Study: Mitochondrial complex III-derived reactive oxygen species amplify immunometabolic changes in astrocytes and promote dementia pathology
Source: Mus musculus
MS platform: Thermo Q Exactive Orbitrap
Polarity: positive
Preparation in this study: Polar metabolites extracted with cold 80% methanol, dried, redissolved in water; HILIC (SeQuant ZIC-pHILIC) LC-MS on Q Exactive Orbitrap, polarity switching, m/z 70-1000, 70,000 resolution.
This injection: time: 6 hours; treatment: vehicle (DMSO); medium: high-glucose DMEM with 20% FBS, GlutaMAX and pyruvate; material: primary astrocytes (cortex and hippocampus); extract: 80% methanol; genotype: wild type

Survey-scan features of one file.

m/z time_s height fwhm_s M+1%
177.113 36 7.3e5 5 -
127.086 36 7.3e5 5 -
202.108 36 7.2e5 5 -
178.108 36 7.2e5 5 -
164.093 36 7.1e5 5 -
167.092 36 7.0e5 5 -
153.113 36 6.8e5 5 -
145.097 36 6.6e5 5 -
170.092 36 6.5e5 5 -
126.066 36 6.5e5 5 -
110.071 36 6.3e5 5 -
192.124 36 6.3e5 5 -
169.108 36 6.2e5 5 -
113.071 36 6.0e5 5 -
115.123 36 5.9e5 5 -
138.066 36 5.9e5 5 -
206.103 36 5.7e5 5 -
208.119 36 5.7e5 5 -
129.102 36 5.7e5 5 -
219.098 36 5.6e5 5 -
128.082 36 5.6e5 5 -
165.077 36 5.5e5 5 -
194.103 36 5.4e5 5 -
204.124 36 5.4e5 5 -
176.093 36 5.4e5 5 -
130.097 36 5.3e5 5 -
83.060 47 3.8e6 9 -
83.060 82 3.4e6 7 -
74.096 98 1.1e6 29 -
553.389 102 2.0e6 7 36
83.060 103 6.5e6 32 -
680.479 103 1.4e6 9 44
576.464 103 1.4e6 11 34
663.452 103 1.1e6 10 49
531.407 105 1.9e7 10 33
391.283 105 6.6e6 11 27
589.460 105 4.5e6 11 35
149.023 105 7.0e5 10 -
721.505 105 6.9e5 10 47
564.428 105 5.4e5 10 35
830.566 106 5.9e5 12 50
782.567 107 7.7e6 12 50
808.582 107 7.5e6 11 49
810.597 107 3.5e6 12 44
806.567 107 2.9e6 11 51
834.598 107 9.6e5 11 55
832.582 107 9.6e5 11 52
804.551 107 7.4e5 11 50
836.613 107 6.9e5 12 43
746.567 107 6.4e5 11 46
760.583 108 8.1e6 12 45
732.552 108 7.0e6 12 42
758.567 108 3.6e6 11 44
786.598 108 2.0e6 11 44
780.551 108 1.9e6 12 56
730.536 108 1.8e6 12 45
706.536 108 1.0e6 13 42
704.521 108 7.2e5 12 44
754.535 108 6.8e5 13 44
756.551 108 6.6e5 13 47
768.550 108 5.5e5 12 50
432.237 111 6.8e5 16 26
415.210 112 6.6e5 16 24
701.557 112 6.6e5 15 45
703.573 113 1.4e6 15 44
473.264 113 6.3e5 17 30
414.284 114 1.7e6 16 23
341.195 114 7.7e5 16 23
397.258 114 5.8e5 16 25
83.060 119 5.9e6 22 -
426.357 128 9.3e5 21 31
524.370 130 2.3e6 24 28
400.341 131 1.1e6 20 -
476.306 131 5.5e5 14 23
522.354 133 1.9e6 23 30
544.338 133 6.2e5 23 37
496.339 134 4.9e6 22 26
398.326 135 5.6e5 22 25
83.060 137 5.7e6 5 -
81.045 138 1.6e6 70 -
83.060 144 5.1e6 9 -
83.060 152 4.7e6 25 -
114.091 159 1.4e6 66 -
195.122 160 9.1e5 11 9
267.144 173 1.8e6 9 12
81.045 175 1.5e6 19 -
151.096 175 8.3e5 5 6
244.190 175 7.9e5 7 14
247.166 177 1.4e6 11 11
83.060 179 4.0e6 29 -
81.045 179 1.5e6 5 -
79.021 181 1.7e6 4 -
81.017 185 1.2e6 5 -
114.091 185 9.4e5 16 -
79.021 188 2.9e7 5 -
79.021 192 5.1e7 6 -
79.021 195 5.8e7 9 2
120.048 195 3.3e6 24 5
114.091 195 1.1e6 22 -
95.060 197 5.4e5 11 -
